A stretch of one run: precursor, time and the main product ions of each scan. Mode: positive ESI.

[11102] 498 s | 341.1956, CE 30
	58.0323  86
	115.4031  90
	175.7842  100

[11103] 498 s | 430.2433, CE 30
	57.0699  47
	69.0699  56
	71.0856  39
	83.0858  61
	97.1011  100
	111.1163  45
	195.8616  35

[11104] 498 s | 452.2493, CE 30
	89.0594  100
	235.2602  51
	270.7324  50
	273.7810  50

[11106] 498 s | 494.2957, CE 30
	70.3191  98
	108.0381  85
	177.6343  100
	228.3069  85
	306.5434  89

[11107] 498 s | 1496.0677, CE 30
	184.0732  100
	330.3081  3
	414.1136  3
	910.5102  4

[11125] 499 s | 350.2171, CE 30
	63.0157  91
	107.1189  83
	108.9822  99
	196.0502  100

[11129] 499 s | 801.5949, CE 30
	86.0963  22
	97.8874  3
	144.1773  3
	146.9816  75
	184.0731  100
	185.0766  11
	200.0779  4
	335.3519  4
	597.4877  17
	619.4702  91
	743.4591  29

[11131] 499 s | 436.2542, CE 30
	72.9557  26
	134.0313  24
	149.0235  100

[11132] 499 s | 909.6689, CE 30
	146.1651  30
	155.1189  14
	172.1447  13
	184.0733  100
	313.1648  16
	445.4532  9
	524.3182  14
	678.7617  9
	804.6733  8

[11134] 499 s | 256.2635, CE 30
	50.6788  13
	54.0018  12
	62.7795  14
	132.7645  12
	191.5921  12
	256.2624  100

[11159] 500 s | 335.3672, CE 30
	53.8507  77
	59.9333  100
	65.3191  81
	105.4322  83
	110.9454  81
	120.2900  88
	229.4931  91

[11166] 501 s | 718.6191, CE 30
	97.1010  71
	104.9086  58
	113.0600  80
	131.0710  69
	184.0730  100

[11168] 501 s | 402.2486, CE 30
	67.7883  67
	74.5007  77
	88.1116  100
	102.1275  77
	199.6581  95

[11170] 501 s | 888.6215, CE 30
	125.0001  2
	184.0731  100
	830.5673  5

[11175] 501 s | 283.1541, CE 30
	57.0160  79
	68.1016  83
	83.9549  92
	85.8877  78
	187.8864  100
	205.2293  86

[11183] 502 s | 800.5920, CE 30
	86.0964  3
	184.0731  100
	185.0774  3
	360.7321  3
	742.5352  5
	796.9719  4

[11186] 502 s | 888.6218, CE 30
	184.0523  4
	184.0732  100
	185.0768  10
	726.3002  2
	831.5822  3

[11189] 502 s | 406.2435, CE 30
	121.7998  98
	151.5713  100
	234.3698  82
	260.7813  80
	379.4844  92

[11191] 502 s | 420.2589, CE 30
	183.9282  100
	215.0740  90
	219.9302  84
	234.1539  86

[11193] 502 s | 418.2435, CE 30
	53.9189  82
	54.0901  78
	100.5238  87
	101.9086  100
	201.5244  90
	215.6694  75
	237.4714  92
	351.6131  73

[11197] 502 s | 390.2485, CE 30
	88.1118  16
	88.9713  13
	149.0234  100
	246.9490  12

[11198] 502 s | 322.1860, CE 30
	69.7906  98
	74.6411  85
	83.7498  94
	112.9065  86
	122.8870  89
	137.6047  100

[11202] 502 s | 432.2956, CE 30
	63.2337  81
	65.1948  86
	76.8538  90
	100.7457  87
	109.0650  100
	117.8316  88
	159.0621  88
	430.0736  92

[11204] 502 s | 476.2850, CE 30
	59.3552  88
	83.9823  82
	99.0438  87
	125.0667  82
	129.2872  97
	148.7750  79
	266.3590  100

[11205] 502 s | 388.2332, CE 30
	52.8079  44
	67.8073  42
	72.2553  40
	88.1116  100
	134.3651  46
	205.7211  38
	359.8439  42

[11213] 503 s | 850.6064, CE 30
	125.9250  4
	184.0732  100
	208.2164  5
	353.2270  4
	792.5384  5

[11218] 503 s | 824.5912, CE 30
	108.9653  3
	152.0677  2
	184.0524  4
	184.0732  100
	236.2231  3
	282.1632  3
	340.3205  3
	824.5967  3

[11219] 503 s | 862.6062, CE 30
	114.8921  7
	184.0729  100
	502.5070  9

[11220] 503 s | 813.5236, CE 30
	86.0965  21
	146.9815  30
	184.0734  100
	274.0240  9
	631.4731  61
	755.4664  13
	813.5157  13

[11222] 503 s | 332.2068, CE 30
	53.0753  94
	61.4029  99
	63.5230  100
	101.8347  88
	114.6220  98
	127.5481  85
	169.0853  85
	216.0696  81

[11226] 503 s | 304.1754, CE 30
	50.5745  90
	70.6559  86
	77.4663  83
	211.7334  92
	281.0514  100

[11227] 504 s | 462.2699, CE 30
	63.6589  73
	70.9418  84
	73.5759  91
	130.4589  75
	202.2878  90
	209.3831  92
	376.7317  100

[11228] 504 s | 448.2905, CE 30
	63.1554  76
	74.1331  83
	88.1122  100
	91.8197  81
	144.6479  84
	373.2870  73
	380.7638  75

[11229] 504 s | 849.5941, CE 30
	109.8576  16
	184.0737  100
	253.2292  17
	274.0948  19
	341.1785  18
	524.3160  22
	528.3450  27
	622.4944  53

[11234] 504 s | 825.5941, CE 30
	146.9817  9
	184.0731  100
	185.0773  6
	268.9085  4
	643.4689  22
	767.4650  5

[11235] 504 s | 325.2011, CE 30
	54.9082  65
	56.9038  81
	62.9122  94
	67.0014  89
	79.0197  88
	79.8876  90
	99.0788  73
	108.9495  71
	118.9387  81
	123.0814  89
	127.0451  76
	129.1185  79
	148.8062  72
	173.8571  85
	178.0629  89
	189.2250  93
	192.0829  72
	192.9519  74
	195.2207  79
	203.9042  100
	205.1631  81
	219.2435  80
	252.2831  75
	261.2098  77
	272.7329  75
	285.2899  85
	295.1758  91
	303.7413  79

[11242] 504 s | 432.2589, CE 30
	57.0423  44
	88.1119  100
	105.0470  42
	111.9521  51
	129.9966  47
	417.8598  42

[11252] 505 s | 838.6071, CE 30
	184.0732  100
	184.1052  3
	301.0537  3
	307.9441  3
	552.3555  3
	780.5574  4

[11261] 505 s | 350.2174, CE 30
	99.9937  79
	102.9689  84
	135.8945  85
	264.8643  100

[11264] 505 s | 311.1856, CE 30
	54.3100  84
	73.3001  72
	82.5123  96
	95.0857  93
	124.7306  78
	138.0557  100
	139.2912  83
	145.2197  82
	179.9068  84

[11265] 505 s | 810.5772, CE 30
	170.0571  19
	184.0733  100
	299.2574  24
	325.8356  13
	583.4728  48
	609.5895  14

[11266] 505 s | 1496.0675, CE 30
	172.5454  4
	184.0732  100
	191.7199  4
	489.3297  4
	1219.6678  4

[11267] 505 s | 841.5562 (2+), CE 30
	170.5199  4
	183.9293  4
	184.0732  100
	185.0768  7
	253.7053  4
	491.3398  4
	524.3110  6
	528.3468  11
	658.4942  13
	669.4844  25
	670.4896  11
	698.8610  4
	754.0312  4
	793.4871  10
	852.5525  15
	853.5455  9

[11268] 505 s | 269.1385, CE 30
	52.0374  100
	53.9337  70
	60.9261  73
	68.8937  84
	74.0328  79
	75.0264  71
	77.8959  81
	83.9709  95
	85.1056  76
	87.9043  70
	90.1148  80
	90.8892  97
	93.0876  86
	102.0815  75
	104.9190  76
	106.9438  83
	115.0757  77
	127.1114  71
	159.1131  77
	173.9477  75
	178.1592  78
	185.9296  77
	218.0527  88
	233.1696  70
	238.2988  76
	259.1604  83
	261.1685  78
	262.7443  73

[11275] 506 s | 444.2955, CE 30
	69.8571  75
	102.5899  89
	125.6824  73
	128.3059  76
	161.0860  100
	217.3288  84
	330.3145  80
	373.3932  98

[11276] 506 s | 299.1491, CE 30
	122.0008  86
	173.0952  79
	256.7638  85
	256.9647  100

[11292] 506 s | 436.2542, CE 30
	67.1344  90
	80.2169  81
	140.1972  86
	178.3348  100
	201.6628  79

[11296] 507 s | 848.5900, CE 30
	184.0737  100
	300.0966  27
	374.4499  20
	482.3860  21

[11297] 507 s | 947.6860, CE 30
	184.0731  100
	301.0147  5
	348.0378  3
	524.3223  4
	528.3461  5
	830.5671  6

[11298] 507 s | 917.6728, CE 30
	100.7761  38
	123.6487  41
	184.0735  100

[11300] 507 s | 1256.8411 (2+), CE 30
	184.0731  100
	185.0782  7
	193.7657  4
	215.9908  5
	234.7882  4
	314.7439  4
	335.8610  4
	371.7238  5
	524.3116  8
	528.3417  10
	529.3541  5
	546.8771  5
	620.8530  4
	669.4880  32
	670.4896  15
	793.4800  17
	794.4868  5
	830.5750  16
	852.5472  20
	853.5536  10

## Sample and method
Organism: Caenorhabditis elegans
Instrument: Thermo Orbitrap ID-X Tribrid
Genotype: wild type
Method: positive mode lipidomics, C18
Time: day 1 adult
Material: whole worms (day 1 adults)
Medium: NGM plates with OP50, 51 mM NaCl
Sample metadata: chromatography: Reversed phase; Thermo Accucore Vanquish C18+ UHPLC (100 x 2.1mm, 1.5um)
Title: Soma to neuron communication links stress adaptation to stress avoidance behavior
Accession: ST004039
